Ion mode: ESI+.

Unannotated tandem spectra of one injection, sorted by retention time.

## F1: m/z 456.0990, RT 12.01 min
peaks:
  95.0940: 6
  109.1106: 5
  132.0843: 5
  135.0202: 5
  143.0893: 5
  159.1311: 6
  161.1005: 13
  182.1886: 6
  190.1280: 5
  196.0980: 8
  203.1877: 8
  215.1326: 6
  224.0921: 5
  235.1340: 5
  241.2565: 5
  271.0964: 5
  274.1735: 5
  276.1656: 5
  280.0817: 5
  281.0626: 5
  298.3142: 6
  319.0308: 4
  349.1900: 4
  372.0929: 5
  398.1530: 5
  400.8611: 5
  456.1008: 100

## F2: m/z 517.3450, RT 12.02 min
peaks:
  84.0474: 14
  86.1006: 100
  93.0766: 10
  116.0776: 11
  125.0999: 11
  147.0640: 14
  154.1640: 20
  157.0703: 17
  199.1845: 39
  201.1273: 27
  238.1366: 12
  240.2356: 14
  258.2373: 14
  265.0338: 10
  265.1602: 20
  281.0516: 15
  297.1530: 18
  324.2545: 15
  357.0130: 10
  389.2460: 15
  395.2610: 17
  403.2750: 45
  404.2810: 17
  441.3237: 31
  442.2775: 19
  485.3192: 51
  486.3244: 21
  517.3429: 95

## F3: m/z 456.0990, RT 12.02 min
peaks:
  72.9887: 13
  110.0624: 5
  111.0442: 6
  111.0855: 5
  124.0532: 6
  144.0950: 7
  145.1032: 5
  149.0299: 6
  150.9154: 6
  151.0395: 5
  208.0067: 7
  211.1018: 6
  211.1523: 6
  211.9427: 5
  218.7521: 6
  222.1126: 6
  252.9507: 5
  253.9713: 6
  255.0732: 11
  299.0447: 5
  357.9920: 5
  384.0493: 12
  387.3817: 6
  412.7349: 5
  414.0826: 5
  446.3310: 5
  456.0935: 100

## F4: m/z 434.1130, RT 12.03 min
peaks:
  141.9827: 16
  165.9832: 4
  183.9949: 5
  224.9690: 10
  248.9698: 6
  266.9806: 16
  291.0045: 5
  292.9830: 15
  293.9863: 5
  305.9912: 8
  306.9977: 9
  320.0065: 4
  350.0912: 21
  351.0897: 3
  374.0914: 18
  376.0721: 21
  392.1028: 100
  393.1058: 24
  394.1006: 14

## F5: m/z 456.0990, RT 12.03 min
peaks:
  81.0708: 11
  97.0652: 4
  115.0930: 6
  123.0864: 4
  123.1172: 4
  124.0684: 4
  124.1284: 7
  147.0616: 4
  150.0342: 6
  151.8584: 5
  169.0526: 6
  171.1508: 7
  187.1189: 5
  191.0918: 4
  191.1137: 6
  202.0868: 5
  202.1262: 5
  211.1236: 5
  240.9754: 6
  257.9217: 4
  265.9706: 7
  270.1268: 6
  306.1234: 5
  309.1646: 6
  311.9733: 5
  371.0001: 5
  415.2822: 5
  456.0984: 100

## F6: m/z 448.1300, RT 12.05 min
peaks:
  141.9834: 9
  183.9943: 3
  224.9688: 6
  248.9690: 4
  252.9633: 3
  266.9795: 12
  291.9779: 3
  292.9835: 9
  293.9906: 3
  305.9937: 6
  306.9999: 6
  320.0069: 5
  334.0272: 3
  364.1076: 14
  388.1089: 11
  390.0929: 15
  406.1193: 100
  407.1208: 21
  408.1175: 12

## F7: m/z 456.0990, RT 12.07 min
peaks:
  72.0829: 4
  109.1001: 5
  121.1025: 8
  129.0745: 5
  149.0613: 4
  152.1648: 4
  169.1054: 4
  179.9821: 4
  215.1212: 6
  220.0070: 4
  242.0143: 11
  267.1904: 4
  279.1934: 4
  280.1195: 7
  314.0651: 4
  319.0644: 5
  319.9984: 4
  341.1008: 5
  341.9886: 4
  351.1531: 4
  372.2607: 5
  374.0720: 5
  385.2044: 8
  408.1096: 4
  410.2256: 4
  415.1164: 4
  437.3506: 5
  456.1005: 100

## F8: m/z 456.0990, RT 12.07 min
peaks:
  86.1017: 3
  89.0651: 3
  91.0543: 3
  117.0596: 3
  126.0566: 3
  133.0637: 3
  137.0688: 3
  147.1209: 4
  153.8624: 4
  161.1355: 6
  163.1215: 3
  173.1206: 4
  187.1080: 3
  192.1061: 6
  204.0973: 4
  209.9124: 5
  215.0931: 3
  229.1562: 3
  242.2068: 3
  245.2016: 4
  268.1754: 3
  272.0298: 8
  317.1487: 4
  359.7216: 6
  369.1823: 3
  385.9845: 3
  438.0974: 3
  456.0995: 100

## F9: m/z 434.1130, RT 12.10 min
peaks:
  141.9832: 13
  165.9820: 3
  183.9946: 4
  224.9672: 7
  248.9694: 5
  266.9799: 13
  291.0021: 4
  292.9835: 13
  293.9865: 4
  305.9916: 7
  306.9996: 6
  350.0916: 17
  351.0933: 3
  374.0919: 14
  375.0949: 3
  376.0720: 18
  377.0757: 3
  392.1030: 100
  393.1053: 20
  394.1001: 13

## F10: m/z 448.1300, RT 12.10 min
peaks:
  141.9827: 10
  183.9955: 4
  224.9670: 5
  248.9696: 4
  266.9800: 11
  291.0024: 3
  292.9823: 8
  305.9920: 6
  306.9991: 6
  320.0061: 7
  334.0234: 4
  364.1064: 16
  388.1070: 13
  390.0884: 13
  406.1186: 100
  407.1212: 21
  408.1161: 13

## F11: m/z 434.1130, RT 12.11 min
peaks:
  141.9829: 13
  165.9835: 5
  183.9944: 4
  224.9684: 7
  248.9694: 5
  264.9865: 3
  266.9804: 14
  292.9828: 9
  293.9874: 4
  305.9916: 7
  306.9997: 8
  320.0080: 4
  350.0912: 20
  374.0919: 14
  375.0952: 3
  376.0731: 19
  392.1031: 100
  393.1066: 23
  394.0991: 15

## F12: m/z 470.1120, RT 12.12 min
peaks:
  88.0423: 2
  91.0594: 3
  97.0663: 2
  116.0577: 20
  116.9687: 3
  119.0934: 4
  128.1506: 4
  130.0716: 2
  135.1252: 1
  140.0641: 2
  172.1226: 28
  180.1814: 2
  189.1347: 1
  207.1055: 3
  219.1712: 2
  223.0065: 1
  256.2479: 2
  287.1860: 3
  313.9675: 2
  320.0032: 2
  338.3579: 2
  361.0048: 2
  408.1357: 2
  411.8589: 1
  416.8631: 2
  436.8503: 2
  465.9767: 2
  470.1133: 100

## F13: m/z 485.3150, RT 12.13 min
peaks:
  163.0374: 2
  270.1308: 2
  275.9792: 2
  309.0390: 2
  441.3234: 51
  442.3326: 14
  443.3323: 6
  445.3684: 2
  485.3163: 100

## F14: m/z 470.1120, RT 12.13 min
peaks:
  57.0733: 2
  88.1163: 1
  91.0548: 1
  111.0459: 1
  116.0574: 17
  120.0984: 2
  131.0793: 1
  133.1028: 5
  135.1132: 1
  146.1137: 1
  165.1018: 2
  172.1230: 12
  173.1217: 2
  173.1399: 1
  207.1112: 1
  221.1434: 2
  286.0350: 1
  306.3006: 1
  315.0243: 2
  315.3083: 1
  329.1473: 2
  350.8646: 2
  376.9430: 1
  397.2644: 1
  407.1170: 3
  409.4370: 1
  428.0907: 1
  470.1144: 100

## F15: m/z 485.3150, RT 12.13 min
peaks:
  93.0717: 4
  103.0938: 3
  117.0766: 3
  133.1031: 3
  171.1340: 2
  287.1298: 3
  441.3244: 71
  442.3277: 15
  443.3250: 4
  485.3150: 100

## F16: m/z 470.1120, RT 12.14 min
peaks:
  81.0749: 2
  83.0490: 2
  88.0829: 1
  105.0786: 2
  109.1088: 3
  111.0856: 1
  116.0590: 14
  123.0854: 1
  129.0956: 1
  135.1222: 2
  163.0835: 2
  165.0931: 2
  172.1166: 15
  173.1300: 3
  222.9533: 2
  236.0057: 1
  268.0305: 1
  279.2257: 1
  306.2825: 1
  326.9754: 1
  327.9645: 1
  341.0341: 2
  357.8094: 1
  386.1003: 1
  396.9528: 1
  404.0945: 3
  416.8416: 4
  470.1115: 100

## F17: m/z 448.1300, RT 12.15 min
peaks:
  141.9835: 11
  183.9952: 4
  224.9682: 6
  248.9689: 4
  266.9803: 13
  292.9839: 10
  293.9889: 4
  305.9915: 7
  306.9992: 7
  320.0070: 6
  334.0249: 4
  364.1076: 16
  388.1067: 13
  390.0893: 15
  391.0948: 3
  406.1187: 100
  407.1214: 25
  408.1172: 16

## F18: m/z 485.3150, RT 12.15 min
peaks:
  91.0540: 2
  93.0717: 2
  96.0872: 5
  105.0731: 2
  111.1407: 2
  131.0895: 3
  133.0999: 2
  145.1093: 2
  163.0310: 2
  185.1342: 3
  271.1524: 3
  285.2284: 3
  298.2172: 3
  345.2184: 2
  347.1855: 2
  400.3174: 3
  404.2558: 3
  416.8323: 3
  441.3265: 60
  442.3168: 8
  442.3467: 3
  443.3425: 20
  443.3739: 2
  469.3238: 2
  470.1439: 3
  485.3172: 100

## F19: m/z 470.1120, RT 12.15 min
peaks:
  86.0971: 1
  95.0870: 1
  101.0660: 1
  112.0644: 2
  116.0571: 10
  118.0532: 1
  121.1016: 1
  124.1080: 1
  128.1353: 2
  129.0706: 1
  141.1031: 2
  148.0693: 2
  165.0959: 2
  172.1227: 12
  183.1254: 1
  201.1721: 4
  242.2380: 1
  266.9806: 1
  268.0282: 1
  269.8299: 1
  288.0358: 1
  326.9850: 1
  332.8984: 2
  406.0975: 1
  428.1146: 1
  436.3757: 1
  452.1158: 1
  470.1166: 100

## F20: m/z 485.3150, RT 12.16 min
peaks:
  82.0822: 2
  86.0256: 2
  91.0597: 4
  97.1096: 2
  121.1035: 2
  154.0788: 2
  159.1187: 4
  162.0712: 2
  173.0653: 6
  173.1324: 3
  187.1471: 4
  191.0603: 6
  203.9914: 3
  226.1469: 3
  241.2245: 3
  281.1994: 5
  282.1034: 3
  305.1734: 4
  332.7584: 3
  389.2135: 2
  391.0829: 5
  441.3233: 59
  442.3271: 19
  443.2985: 2
  443.3389: 24
  469.3187: 2
  476.4271: 2
  485.3131: 100

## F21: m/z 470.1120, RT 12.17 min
peaks:
  79.0618: 2
  95.0863: 1
  109.1040: 1
  116.0574: 8
  131.0910: 1
  134.1014: 1
  135.1239: 1
  138.0953: 1
  139.9791: 1
  141.1334: 1
  145.1056: 2
  151.0765: 1
  165.0858: 3
  165.0998: 1
  172.1213: 10
  175.0850: 1
  190.0742: 1
  222.0715: 1
  239.1825: 1
  243.0709: 1
  248.0336: 1
  303.2937: 1
  306.2758: 1
  320.7411: 2
  390.0912: 2
  395.2604: 1
  428.1001: 3
  470.1124: 100

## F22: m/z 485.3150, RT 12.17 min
peaks:
  109.1106: 3
  127.0871: 3
  135.1191: 3
  136.0530: 3
  168.9695: 8
  174.0732: 3
  177.1374: 3
  189.1658: 4
  211.1177: 8
  217.1237: 12
  217.9535: 3
  227.1430: 4
  238.1586: 3
  255.2214: 6
  281.1248: 9
  293.2405: 3
  297.1998: 3
  379.0790: 3
  394.2891: 4
  411.9896: 8
  437.2495: 8
  441.3217: 57
  442.3249: 23
  443.3369: 16
  444.3259: 3
  447.3352: 3
  469.3340: 6
  485.3181: 100

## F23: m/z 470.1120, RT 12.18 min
peaks:
  73.0324: 4
  81.0693: 1
  86.1004: 1
  88.0805: 4
  115.0551: 1
  116.0574: 10
  119.0596: 1
  120.0880: 2
  128.0557: 2
  128.1521: 1
  134.0868: 1
  149.0354: 2
  165.1023: 3
  172.1208: 9
  173.1239: 2
  173.1460: 1
  245.2737: 2
  249.9863: 1
  256.9849: 1
  268.0454: 1
  269.0658: 1
  319.1545: 1
  329.9110: 2
  335.2995: 1
  405.2344: 1
  428.1032: 2
  430.0874: 1
  470.1123: 100

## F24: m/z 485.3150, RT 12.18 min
peaks:
  77.0450: 2
  100.0800: 3
  128.0665: 3
  129.0778: 3
  130.0333: 6
  133.0731: 3
  133.1034: 3
  150.0750: 3
  171.1207: 5
  197.0853: 3
  229.0896: 3
  245.0838: 3
  246.0812: 3
  253.1414: 4
  295.1955: 4
  298.1939: 3
  308.8827: 3
  313.2754: 5
  354.9247: 3
  390.0875: 4
  398.8806: 3
  433.1664: 5
  441.3277: 36
  442.3122: 9
  442.3451: 6
  443.3435: 11
  444.3349: 6
  485.3198: 100

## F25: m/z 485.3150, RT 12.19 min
peaks:
  91.0580: 7
  119.0927: 9
  134.0628: 7
  141.9810: 7
  143.0889: 7
  143.9844: 7
  149.1442: 7
  239.1850: 7
  249.0275: 8
  258.1712: 11
  270.1312: 12
  276.0125: 7
  333.1939: 14
  337.1943: 7
  359.2115: 11
  362.8053: 7
  390.0860: 16
  391.1205: 7
  416.4081: 12
  416.8281: 7
  434.9468: 10
  441.3083: 33
  441.3311: 100
  442.3145: 8
  442.3351: 14
  443.3246: 42
  443.3441: 14
  444.3741: 14

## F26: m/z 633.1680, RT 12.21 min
peaks:
  244.2694: 1
  633.1666: 100

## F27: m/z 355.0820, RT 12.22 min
peaks:
  73.0500: 99
  75.0313: 8
  77.0101: 7
  88.0275: 7
  97.0468: 30
  99.0711: 10
  101.0452: 8
  117.0788: 9
  143.0649: 8
  146.1105: 7
  224.9250: 8
  250.9767: 76
  251.9828: 17
  252.9521: 36
  252.9716: 14
  253.9586: 15
  254.9255: 9
  267.0085: 100
  267.8412: 8
  268.0016: 20
  268.9796: 7
  269.0037: 7
  285.0248: 7
  286.0114: 7
  298.9320: 9
  314.9394: 8
  324.9956: 14
  325.9923: 20

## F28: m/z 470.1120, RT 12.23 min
peaks:
  79.0605: 2
  97.0709: 1
  107.0752: 1
  109.1015: 1
  109.1094: 1
  111.1227: 1
  116.0547: 3
  117.0640: 1
  137.1029: 1
  172.1224: 8
  178.0457: 2
  189.1318: 1
  211.1579: 1
  215.1052: 1
  219.8819: 1
  230.2443: 3
  244.2756: 1
  251.9521: 1
  254.2469: 1
  268.0316: 1
  324.9966: 1
  341.9871: 1
  349.0913: 1
  351.3180: 1
  423.3531: 1
  431.0917: 2
  447.1426: 1
  470.1128: 100

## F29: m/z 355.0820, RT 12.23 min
peaks:
  61.0132: 10
  73.0505: 90
  74.0512: 22
  75.0299: 14
  77.0075: 7
  88.0165: 6
  91.0584: 6
  107.0886: 5
  116.0639: 5
  140.1604: 7
  178.9776: 6
  207.0089: 6
  250.9740: 96
  251.9800: 20
  252.9244: 5
  252.9539: 44
  252.9734: 15
  254.9423: 9
  267.0086: 100
  268.0107: 13
  268.9714: 6
  268.9811: 18
  268.9959: 13
  269.9818: 11
  270.9864: 11
  324.9936: 12
  340.3257: 5
  341.2033: 6

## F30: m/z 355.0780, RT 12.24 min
peaks:
  61.0141: 18
  73.0133: 4
  73.0513: 65
  74.0510: 9
  75.0280: 7
  79.0135: 5
  85.0503: 10
  95.0901: 5
  97.0529: 18
  99.0675: 9
  122.0993: 10
  184.8309: 4
  223.9247: 7
  225.0126: 10
  247.9532: 4
  250.9777: 100
  251.9610: 13
  251.9877: 12
  252.9573: 19
  252.9955: 5
  254.9357: 18
  267.0111: 89
  268.0107: 26
  268.9891: 11
  269.0049: 9
  286.0190: 13
  296.9690: 8
  325.0009: 11

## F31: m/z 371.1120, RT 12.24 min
peaks:
  73.0507: 72
  74.0522: 8
  133.0195: 11
  147.0711: 9
  149.0499: 9
  151.0305: 7
  205.0222: 3
  207.0408: 7
  222.9438: 8
  230.2545: 4
  248.9953: 24
  249.9957: 5
  250.9753: 98
  251.9763: 18
  252.9553: 29
  253.9558: 6
  254.9339: 9
  265.0261: 22
  266.0309: 4
  267.0083: 100
  268.0093: 16
  268.9916: 35
  269.9851: 5
  281.0592: 22
  282.0633: 4
  285.0209: 6

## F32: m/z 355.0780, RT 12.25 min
peaks:
  73.0519: 71
  75.0437: 12
  76.0303: 9
  77.0129: 6
  77.0425: 14
  97.0520: 20
  99.0659: 16
  106.9626: 17
  111.0669: 9
  118.0646: 6
  119.0893: 8
  172.9965: 9
  196.9624: 11
  219.9654: 6
  222.9394: 22
  225.0005: 14
  249.9740: 11
  250.9762: 100
  251.9768: 29
  252.9543: 30
  253.9550: 11
  254.9471: 13
  267.0071: 76
  268.0049: 14
  268.9992: 24
  269.9927: 6
  270.0055: 6
  324.9952: 16

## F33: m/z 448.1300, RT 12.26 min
peaks:
  141.9832: 11
  165.9835: 3
  183.9943: 5
  224.9679: 7
  248.9684: 5
  266.9794: 14
  291.0048: 4
  292.9832: 11
  293.9895: 4
  305.9911: 8
  306.9990: 8
  320.0062: 6
  334.0249: 4
  364.1067: 18
  388.1069: 16
  390.0886: 18
  391.0920: 3
  406.1185: 100
  407.1216: 27
  408.1162: 16

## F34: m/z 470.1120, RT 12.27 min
peaks:
  83.0888: 1
  88.0832: 1
  95.0910: 1
  109.1027: 1
  116.0557: 2
  128.1437: 1
  143.0228: 1
  155.0989: 1
  158.1122: 1
  165.0727: 1
  172.1209: 3
  190.0779: 1
  199.1863: 1
  249.1020: 1
  262.0856: 1
  268.0273: 1
  268.0438: 1
  270.2894: 1
  294.9799: 1
  312.3309: 1
  369.9410: 1
  425.3335: 1
  428.1625: 1
  429.0985: 1
  431.0966: 1
  461.1296: 1
  461.2166: 1
  470.1129: 100

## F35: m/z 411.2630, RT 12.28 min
peaks:
  69.0736: 19
  88.0775: 7
  95.0905: 19
  98.0093: 8
  109.1097: 6
  116.0573: 7
  119.0944: 12
  131.0586: 7
  144.0911: 6
  150.0698: 8
  153.1293: 7
  161.0990: 7
  166.9960: 7
  171.0065: 33
  172.1170: 13
  189.0218: 100
  190.0245: 13
  230.2557: 7
  253.1637: 9
  268.9954: 9
  270.9594: 11
  295.9703: 8
  301.1475: 11
  302.1505: 12
  315.0254: 13
  324.2220: 7
  326.9756: 8
  356.8718: 8

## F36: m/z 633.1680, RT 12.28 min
peaks:
  207.0381: 1
  208.0367: 1
  209.0367: 1
  225.0560: 1
  244.2669: 2
  269.0067: 1
  457.3979: 1
  633.1641: 100

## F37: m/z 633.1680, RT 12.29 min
peaks:
  74.0499: 1
  95.0893: 1
  193.0099: 1
  211.0163: 1
  244.2721: 2
  269.0102: 1
  283.0573: 1
  422.2437: 1
  495.4467: 1
  621.1176: 1
  633.1639: 100

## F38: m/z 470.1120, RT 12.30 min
peaks:
  71.0893: 1
  79.0568: 1
  109.1066: 1
  116.0576: 2
  132.0505: 1
  146.0214: 1
  161.1025: 1
  163.1079: 1
  171.1185: 1
  172.1192: 2
  173.1223: 1
  199.0375: 1
  204.9679: 1
  306.2796: 1
  310.3200: 1
  317.2877: 2
  343.2504: 1
  384.1711: 1
  408.9294: 1
  415.8551: 1
  428.1089: 1
  443.1253: 1
  453.0944: 1
  453.3541: 1
  470.1123: 100

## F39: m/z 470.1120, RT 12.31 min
peaks:
  81.0760: 1
  93.0765: 1
  95.0937: 1
  107.0512: 1
  116.0597: 1
  149.0558: 1
  160.0804: 1
  172.1241: 4
  207.0959: 1
  222.8069: 1
  237.1543: 1
  261.1781: 1
  289.0966: 1
  326.9782: 1
  335.0005: 1
  348.0372: 1
  428.1001: 1
  453.1035: 1
  455.9435: 1
  470.1135: 100

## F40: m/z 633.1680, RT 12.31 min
peaks:
  81.0719: 1
  95.0890: 2
  103.9527: 1
  107.0882: 1
  109.1052: 1
  120.0883: 1
  147.1211: 1
  151.0494: 1
  159.1242: 1
  183.1891: 1
  201.0691: 1
  244.2705: 2
  245.2731: 1
  254.2602: 1
  279.1833: 1
  314.2060: 1
  377.2872: 1
  406.3467: 1
  408.1667: 1
  457.3081: 2
  471.0290: 1
  490.0243: 1
  495.4579: 1
  535.0182: 1
  593.2178: 1
  596.7535: 1
  605.2828: 1
  633.1651: 100

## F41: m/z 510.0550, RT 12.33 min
peaks:
  328.9031: 18
  330.9002: 7
  368.9207: 19
  369.9249: 4
  370.9187: 9
  381.9260: 8
  383.9347: 5
  409.9625: 3
  414.1412: 19
  415.1443: 7
  423.9680: 4
  426.0266: 5
  468.0413: 100
  469.0448: 16
  470.0394: 55
  471.0400: 6
  510.0536: 22

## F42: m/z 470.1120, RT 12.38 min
peaks:
  95.0900: 2
  95.1160: 1
  105.0723: 1
  116.0562: 1
  142.9574: 1
  155.0298: 1
  172.1232: 3
  234.1338: 1
  289.2030: 1
  386.0915: 1
  394.0988: 1
  404.1053: 1
  406.1423: 1
  428.1025: 1
  430.1086: 1
  433.9945: 1
  452.1042: 1
  470.1134: 100

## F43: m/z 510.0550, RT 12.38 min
peaks:
  326.9113: 3
  328.9044: 17
  330.9010: 7
  368.9238: 14
  370.9202: 9
  381.9312: 4
  383.9337: 5
  414.1417: 24
  415.1447: 3
  426.0310: 7
  428.0258: 3
  468.0417: 100
  469.0457: 16
  470.0403: 48
  471.0466: 7
  510.0538: 24

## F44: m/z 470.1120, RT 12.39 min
peaks:
  81.0760: 1
  95.0853: 1
  107.0913: 1
  116.0586: 2
  121.1040: 1
  163.1616: 1
  170.0978: 1
  172.1188: 3
  216.9385: 1
  280.9990: 1
  313.6871: 1
  320.0055: 2
  323.1581: 1
  330.9618: 1
  368.9436: 1
  373.0005: 1
  418.9331: 1
  429.0951: 1
  470.1126: 100

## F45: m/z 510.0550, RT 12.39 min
peaks:
  245.9160: 5
  328.9033: 16
  330.8974: 7
  368.9216: 17
  370.9202: 9
  381.9294: 6
  411.9683: 3
  414.1395: 25
  415.1406: 4
  426.0363: 5
  428.0229: 4
  468.0414: 100
  469.0430: 17
  470.0399: 45
  471.0397: 7
  510.0504: 23

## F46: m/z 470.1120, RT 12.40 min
peaks:
  97.1057: 1
  116.0573: 2
  119.0867: 1
  121.1097: 1
  130.0809: 1
  141.8195: 1
  163.0705: 1
  172.1234: 2
  269.2251: 1
  273.1132: 1
  297.2252: 1
  326.9699: 1
  386.0828: 1
  470.1121: 100

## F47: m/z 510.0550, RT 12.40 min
peaks:
  328.9034: 16
  330.8970: 7
  368.9230: 16
  370.9173: 8
  381.9278: 5
  411.9796: 4
  414.1377: 26
  415.1425: 5
  426.0320: 5
  468.0417: 100
  469.0454: 19
  470.0396: 47
  471.0445: 6
  510.0520: 19

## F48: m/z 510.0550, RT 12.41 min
peaks:
  245.9153: 4
  328.9016: 18
  330.8978: 10
  368.9201: 19
  369.9281: 3
  370.9222: 8
  381.9311: 6
  383.9315: 3
  409.9649: 3
  414.1430: 18
  415.1424: 5
  423.9748: 4
  426.0317: 4
  468.0404: 100
  469.0446: 16
  470.0388: 51
  471.0429: 5
  510.0508: 22

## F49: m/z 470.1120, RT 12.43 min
peaks:
  88.0794: 1
  109.1046: 1
  116.0556: 4
  131.0895: 1
  133.1086: 1
  154.0868: 1
  157.1024: 1
  172.1249: 2
  174.1086: 1
  199.1112: 1
  204.0940: 1
  210.2308: 1
  265.2107: 1
  288.9769: 1
  306.7436: 1
  311.9664: 1
  324.9876: 2
  326.9572: 1
  357.1612: 1
  370.9886: 1
  389.0000: 1
  407.1253: 1
  422.7061: 1
  428.1187: 1
  431.3409: 1
  431.3666: 1
  452.1043: 1
  470.1114: 100

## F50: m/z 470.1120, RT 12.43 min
peaks:
  70.0751: 1
  105.0704: 1
  105.0781: 1
  107.0858: 1
  111.0530: 1
  116.0581: 3
  119.0938: 1
  158.1002: 1
  161.0512: 1
  172.1206: 4
  184.1740: 1
  200.1082: 4
  220.0131: 1
  221.1404: 1
  221.2288: 1
  263.0148: 1
  268.3342: 1
  290.1756: 1
  302.8968: 1
  406.0984: 1
  428.0333: 1
  428.0565: 1
  428.0990: 1
  452.0941: 1
  453.1018: 1
  455.3499: 1
  461.1369: 1
  470.1120: 100

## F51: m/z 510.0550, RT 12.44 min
peaks:
  245.9181: 4
  296.9302: 3
  328.9044: 16
  330.9008: 6
  368.9226: 14
  370.9193: 6
  381.9318: 4
  383.9320: 3
  409.9639: 3
  414.1416: 24
  415.1433: 7
  426.0291: 6
  428.0251: 4
  468.0412: 100
  469.0438: 15
  470.0401: 49
  471.0397: 8
  510.0537: 19
